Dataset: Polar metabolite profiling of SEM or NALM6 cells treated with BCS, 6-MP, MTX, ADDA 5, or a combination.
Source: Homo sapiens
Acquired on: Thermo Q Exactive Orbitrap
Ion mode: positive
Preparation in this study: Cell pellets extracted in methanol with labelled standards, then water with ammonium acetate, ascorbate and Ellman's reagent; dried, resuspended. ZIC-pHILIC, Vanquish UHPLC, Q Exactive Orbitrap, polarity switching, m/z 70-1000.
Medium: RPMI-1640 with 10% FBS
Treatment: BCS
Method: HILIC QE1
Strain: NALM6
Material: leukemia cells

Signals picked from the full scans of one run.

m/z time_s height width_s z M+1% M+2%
272.221 127 4.2e5 10 - - -
254.211 127 4.2e5 11 - - -
368.263 127 4.2e5 8 - - -
776.578 127 3.5e5 19 - - -
572.334 127 3.4e5 13 - - -
256.850 127 3.2e5 13 - - -
251.200 127 3.2e5 11 - - -
241.179 127 3.1e5 10 - - -
255.158 127 2.8e5 11 - - -
445.245 127 2.7e5 6 - - -
570.355 127 2.5e5 10 - - -
354.336 127 2.3e5 19 - - -
370.046 128 9.3e5 11 - - -
401.108 128 8.7e5 10 - - -
485.357 128 7.9e5 10 1 27 -
327.007 128 7.7e5 11 - - -
332.069 128 7.6e5 10 - - -
717.560 128 7.5e5 22 - - -
356.013 128 6.7e5 8 - - -
114.037 128 6.5e5 10 - - -
293.195 128 6.5e5 10 - - -
675.542 128 6.5e5 14 1 43 -
208.169 128 6.4e5 10 - - -
813.681 128 6.3e5 24 1 65 -
163.148 128 5.9e5 10 - - -
373.061 128 5.9e5 8 - - -
748.579 128 5.6e5 21 - - -
692.557 128 5.1e5 24 - - -
384.295 128 4.9e5 10 - - -
512.122 128 4.9e5 11 - - -
352.320 128 4.8e5 18 - - -
754.570 128 4.7e5 27 - - -
294.227 128 4.5e5 8 - - -
225.196 128 4.4e5 10 - - -
741.525 128 4.4e5 29 - - -
378.987 128 4.2e5 8 - - -
568.338 128 4.1e5 11 - - -
800.613 128 3.9e5 30 - - -
227.164 128 3.9e5 8 - - -
716.521 128 3.8e5 21 - - -
429.086 128 3.7e5 18 - - -
300.216 128 3.7e5 14 - - -
473.083 128 3.6e5 10 - - -
237.184 128 3.6e5 8 - - -
664.456 128 3.6e5 35 - - -
401.340 128 3.5e5 13 - - -
386.020 128 3.5e5 8 - - -
258.206 128 3.5e5 10 - - -
482.323 128 3.5e5 8 - - -
774.634 128 3.5e5 22 - - -
120.102 128 3.5e5 22 - - -
78.174 128 3.4e5 14 - - -
719.540 128 3.4e5 24 - - -
223.169 128 2.9e5 11 - - -
502.243 128 2.8e5 91 - - -
286.201 128 2.8e5 8 - - -
740.557 128 2.8e5 18 - - -
291.252 128 2.5e5 6 - - -
105.033 128 2.5e5 6 - - -
102.091 128 2.5e5 40 - - -
239.164 128 2.4e5 8 - - -
336.325 128 2.4e5 29 - - -
312.325 128 2.3e5 14 - - -
331.001 128 2.2e5 10 - - -
112.087 128 2.1e5 11 - - -
250.062 130 8.1e5 10 - - -
209.153 130 8.0e5 11 - - -
269.138 130 7.5e5 8 - - -
494.323 130 7.2e5 11 - - -
318.054 130 6.6e5 8 - - -
82.052 130 6.3e5 11 - - -
420.331 130 6.2e5 50 - - -
546.355 130 5.2e5 11 - - -
195.138 130 5.2e5 11 - - -
247.087 130 5.2e5 21 - - -
326.253 130 5.1e5 6 - - -
328.109 130 4.8e5 19 - - -
181.158 130 4.5e5 11 - - -
517.120 130 4.0e5 13 - - -
203.062 130 4.0e5 48 - - -
181.122 130 3.8e5 8 - - -
193.158 130 3.7e5 13 - - -
288.253 130 3.6e5 8 - - -
362.758 130 3.6e5 11 - - -
314.196 130 3.6e5 6 - - -
279.179 130 3.6e5 8 - - -
369.351 130 3.4e5 40 - - -
213.148 130 3.0e5 11 - - -
101.059 130 3.0e5 11 - - -
324.237 130 2.8e5 6 - - -
310.222 130 2.7e5 8 - - -
288.216 130 2.7e5 8 - - -
137.096 130 2.5e5 11 - - -
240.195 130 2.5e5 8 - - -
480.344 130 2.3e5 6 - - -
445.177 130 2.3e5 11 - - -
234.148 130 2.2e5 39 - - -
147.080 130 1.9e5 16 - - -
214.180 131 7.0e5 11 - - -
166.159 131 5.0e5 6 - - -
536.096 131 4.6e5 8 - - -
425.106 131 4.4e5 8 - - -
294.115 131 3.7e5 22 - - -
167.106 131 3.6e5 11 - - -
400.243 131 3.4e5 8 - - -
392.028 131 3.3e5 6 - - -
121.101 131 2.9e5 8 - - -
149.132 131 2.9e5 8 - - -
211.132 131 2.8e5 10 - - -
276.195 131 2.8e5 11 - - -
109.101 131 2.5e5 14 - - -
193.122 131 2.5e5 18 - - -
123.117 131 2.4e5 8 - - -
155.106 131 2.0e5 16 - - -
529.048 133 8.8e5 8 - - -
242.174 133 8.8e5 11 - - -
236.047 133 7.2e5 6 - - -
192.138 133 7.0e5 6 - - -
312.114 133 6.9e5 19 - - -
520.332 133 6.5e5 10 - - -
515.069 133 6.4e5 10 - - -
427.095 133 5.1e5 8 - - -
260.185 133 4.9e5 8 - - -
754.536 133 4.8e5 26 - - -
275.232 133 4.6e5 6 - - -
311.113 133 4.6e5 11 - - -
184.169 133 4.6e5 6 - - -
435.042 133 4.3e5 8 - - -
310.110 133 4.3e5 35 - - -
85.076 133 4.1e5 21 - - -
394.106 133 4.0e5 8 - - -
211.169 133 3.6e5 14 - - -
172.133 133 3.5e5 16 - - -
506.256 133 3.4e5 19 - - -
239.138 133 2.8e5 83 - - -
708.510 133 2.6e5 8 - - -
115.075 133 2.3e5 22 - - -
175.148 133 2.2e5 22 - - -
537.191 133 2.2e5 14 - - -
244.154 133 1.8e5 11 - - -
776.554 133 1.8e5 16 - - -
528.179 135 8.7e5 8 - - -
343.295 135 7.7e5 8 - - -
216.195 135 7.5e5 10 - - -
403.070 135 5.5e5 8 - - -
258.169 135 5.3e5 14 - - -
287.232 135 5.1e5 11 - - -
240.159 135 4.8e5 8 - - -
353.116 135 4.5e5 6 - - -
228.159 135 3.1e5 10 - - -
306.054 135 3.0e5 8 - - -
243.098 135 2.8e5 6 - - -
112.075 135 2.7e5 18 - - -
438.220 135 2.1e5 14 - - -
522.251 135 1.9e5 16 - - -
506.086 136 6.5e5 10 - - -
219.056 136 5.3e5 10 - - -
364.059 136 4.2e5 13 - - -
224.028 136 4.2e5 10 - - -
365.008 136 3.9e5 8 - - -
413.021 136 2.0e5 16 - - -
421.135 138 8.0e5 10 - - -
586.123 138 7.7e5 8 - - -
211.045 138 7.0e5 18 - - -
193.143 138 6.8e5 6 - - -
818.636 138 6.4e5 27 1 44 -
322.103 138 6.3e5 10 - - -
331.139 138 5.9e5 26 - - -
437.075 138 5.0e5 8 - - -
358.064 138 4.9e5 8 - - -
420.028 138 4.8e5 5 - - -
294.108 138 4.6e5 6 - - -
552.091 138 4.5e5 6 - - -
222.123 138 4.5e5 6 - - -
243.206 138 4.0e5 6 - - -
341.170 138 3.8e5 5 - - -
252.097 138 3.7e5 11 - - -
379.124 138 3.2e5 10 - - -
376.005 138 3.0e5 14 - - -
307.092 138 2.9e5 24 - - -
394.070 138 2.8e5 30 - - -
482.062 138 2.7e5 6 - - -
361.150 138 2.6e5 21 - - -
184.133 138 2.0e5 11 - - -
493.120 139 7.3e5 8 - - -
280.092 139 6.6e5 13 - - -
298.103 139 6.1e5 13 - - -
147.055 139 5.4e5 16 - - -
150.078 139 4.9e5 16 - - -
328.077 139 4.2e5 13 - - -
299.003 139 2.5e5 18 - - -
279.058 139 2.2e5 10 - - -
253.118 139 1.4e5 10 - - -
137.082 141 2.6e5 18 - - -
126.066 141 1.8e5 11 - - -
122.071 141 1.4e5 16 - - -
256.175 143 6.5e5 16 - - -
180.102 143 3.4e5 13 - - -
315.010 143 3.3e5 14 - - -
277.043 143 2.3e5 16 - - -
251.175 143 2.2e5 8 - - -
231.123 143 1.8e5 16 - - -
295.053 144 5.3e5 11 - - -
232.108 144 3.7e5 27 - - -
282.108 144 3.5e5 26 - - -
239.085 144 3.3e5 18 - - -
314.098 144 2.8e5 11 - - -
124.050 144 2.5e5 38 - - -
202.108 144 1.9e5 18 - - -
179.063 144 1.2e5 14 - - -
131.085 144 1.1e5 11 - - -
239.076 146 3.5e5 16 - - -
155.045 146 1.4e5 13 - - -
261.086 147 5.2e5 21 - - -
166.108 147 2.6e5 13 - - -
404.075 149 6.2e5 18 - - -
174.149 149 5.3e5 13 - - -
233.092 149 4.7e5 16 - - -
264.097 149 4.1e5 22 - - -
137.059 149 2.9e5 8 - - -
288.289 149 2.5e5 29 - - -
310.248 149 1.5e5 10 - - -
254.077 149 1.4e5 14 - - -
196.096 151 8.8e5 11 - - -
478.091 151 4.9e5 29 - - -
309.107 151 4.6e5 29 - - -
274.273 151 3.3e5 16 - - -
124.124 151 3.2e5 18 - - -
208.015 151 2.9e5 14 - - -
470.048 151 1.3e5 10 - - -
278.113 152 8.9e5 14 - - -
178.097 152 8.5e5 34 - - -
450.096 152 8.3e5 19 - - -
404.031 152 7.4e5 22 - - -
220.071 152 5.3e5 21 - - -
212.149 152 5.1e5 13 - - -
222.087 152 5.1e5 14 - - -
220.108 152 3.4e5 22 - - -
395.054 152 2.8e5 16 - - -
555.110 152 2.8e5 18 - - -
356.036 152 2.6e5 10 - - -
136.075 152 2.5e5 11 - - -
350.157 152 1.7e5 14 - - -
364.113 152 1.5e5 11 - - -
176.081 154 6.9e5 13 - - -
240.180 154 3.3e5 14 - - -
235.107 154 2.3e5 14 - - -
177.112 154 2.2e5 11 - - -
295.092 155 9.0e5 22 - - -
217.108 155 4.8e5 14 - - -
311.087 155 4.6e5 11 - - -
408.140 155 4.6e5 16 - - -
790.620 155 4.5e5 26 - - -
181.097 155 4.2e5 16 - - -
249.087 155 4.0e5 18 - - -
289.129 155 3.4e5 18 - - -
237.098 155 3.3e5 11 - - -
413.126 155 3.2e5 6 - - -
238.064 155 3.0e5 8 - - -
790.567 155 3.0e5 18 - - -
211.107 155 2.9e5 27 - - -
344.171 155 2.4e5 10 - - -
152.070 155 2.4e5 27 - - -
445.177 155 2.4e5 18 - - -
579.030 155 2.2e5 10 - - -
290.113 155 2.0e5 13 - - -
221.091 157 8.3e5 14 - - -
167.072 157 8.2e5 10 - - -
267.097 157 7.6e5 21 - - -
208.108 157 7.3e5 16 - - -
312.114 157 7.3e5 18 - - -
333.155 157 6.7e5 19 - - -
170.117 157 6.3e5 14 - - -
138.078 157 5.9e5 13 - - -
236.102 157 5.2e5 22 - - -
179.081 157 4.6e5 35 - - -
191.081 157 4.2e5 16 - - -
393.069 157 4.1e5 19 - - -
221.169 157 3.9e5 14 - - -
631.079 157 3.9e5 35 - - -
167.068 157 3.8e5 13 - - -
540.135 157 3.4e5 10 - - -
238.118 157 3.3e5 35 - - -
142.122 157 3.2e5 19 - - -
300.289 157 2.2e5 16 - - -
178.061 157 2.2e5 14 - - -
221.055 157 2.0e5 26 - - -
347.134 157 1.5e5 10 - - -
340.144 159 7.2e5 10 - - -
659.074 159 6.8e5 24 1 34 -
214.107 159 3.5e5 11 - - -
167.137 159 2.7e5 13 - - -
356.167 159 2.4e5 56 - - -
308.124 159 2.3e5 46 - - -
108.068 159 2.3e5 10 - - -
115.050 159 1.9e5 56 - - -
227.183 159 1.8e5 24 - - -
748.578 159 1.8e5 14 - - -
133.086 159 1.7e5 14 - - -
224.102 160 7.2e5 14 - - -
135.055 160 6.3e5 16 - - -
199.071 160 2.8e5 16 - - -
178.108 160 2.1e5 34 - - -
147.091 160 1.6e5 18 - - -
240.097 160 1.5e5 13 - - -
138.055 162 7.4e5 14 - - -
341.117 162 5.9e5 26 - - -
184.060 162 5.6e5 34 - - -
721.505 162 4.7e5 27 - - -
160.075 162 4.6e5 11 - - -
351.064 162 4.1e5 22 - - -
475.073 162 3.6e5 18 - - -
349.150 162 3.6e5 14 - - -
193.077 162 3.6e5 14 - - -
109.076 162 3.4e5 13 - - -
107.060 162 3.4e5 61 - - -
525.099 162 3.4e5 21 - - -
352.059 162 3.2e5 18 - - -
75.100 162 3.1e5 19 - - -
385.096 162 3.1e5 8 - - -
435.219 162 3.0e5 38 - - -
438.220 162 3.0e5 32 - - -
113.107 162 2.8e5 32 - - -
492.013 162 2.7e5 30 - - -
188.128 162 2.5e5 32 - - -
150.068 162 2.5e5 10 - - -
140.034 162 2.5e5 22 - - -
122.060 162 2.1e5 13 - - -
213.058 162 2.1e5 22 - - -
367.059 162 2.0e5 26 - - -
472.027 162 1.9e5 10 - - -
127.086 163 6.9e5 10 - - -
130.086 163 5.7e5 14 - - -
363.166 163 5.2e5 26 - - -
324.064 163 5.2e5 34 - - -
194.092 163 4.6e5 35 - - -
269.076 163 4.4e5 18 - - -
158.117 163 2.5e5 30 - - -
559.058 163 2.4e5 18 - - -
192.076 163 2.2e5 42 - - -
546.078 163 2.2e5 14 - - -
522.251 163 1.9e5 19 - - -
410.374 163 1.9e5 18 - - -
797.587 163 1.8e5 19 - - -
82.052 165 8.6e5 8 - - -
76.039 165 4.3e5 11 - - -
265.081 165 1.8e5 30 - - -
124.081 167 7.1e5 8 - - -
127.050 167 3.0e5 14 - - -
89.059 167 2.9e5 16 - - -
198.095 168 9.1e5 22 - - -
283.092 168 8.2e5 19 - - -
138.091 168 8.0e5 13 - - -
151.050 168 6.2e5 16 - - -
506.257 168 4.0e5 37 - - -
285.107 168 3.9e5 78 - - -
226.070 168 3.4e5 24 - - -
219.124 168 3.3e5 11 - - -
451.026 168 3.2e5 27 - - -
341.043 168 3.0e5 19 - - -
112.075 168 2.8e5 80 - - -
203.175 168 2.4e5 16 - - -
264.107 168 2.4e5 11 - - -
238.089 168 2.1e5 51 - - -
253.118 168 1.5e5 10 - - -
208.154 170 3.1e5 14 - - -
209.092 170 3.0e5 34 - - -
278.074 170 2.2e5 10 - - -
254.107 170 2.2e5 27 - - -
104.070 170 2.0e5 30 - - -
182.092 173 3.7e5 26 - - -
307.038 173 3.6e5 19 - - -
154.097 173 3.3e5 14 - - -
110.060 173 1.7e5 10 - - -
418.070 175 5.5e5 14 - - -
204.123 175 3.4e5 24 - - -
164.082 175 2.6e5 58 - - -
472.915 175 2.3e5 13 - - -
134.081 175 1.8e5 13 - - -
327.118 176 8.7e5 22 - - -
171.112 176 6.6e5 70 - - -
299.087 176 5.8e5 14 - - -
355.063 176 4.9e5 10 - - -
371.108 176 4.5e5 19 - - -
170.044 176 4.2e5 18 - - -
190.061 176 3.6e5 8 - - -
354.074 176 3.3e5 16 - - -
281.113 176 3.2e5 29 - - -
349.096 176 3.1e5 27 - - -
207.124 176 3.1e5 14 - - -
910.848 176 3.0e5 13 - - -
188.055 176 2.9e5 14 - - -
370.124 176 2.8e5 16 - - -
329.134 176 2.7e5 16 - - -
180.065 176 2.3e5 22 - - -
894.851 176 2.2e5 10 - - -
241.150 176 2.1e5 21 - - -
226.083 176 1.7e5 18 - - -
263.102 176 1.7e5 18 - - -
295.032 176 1.7e5 10 - - -
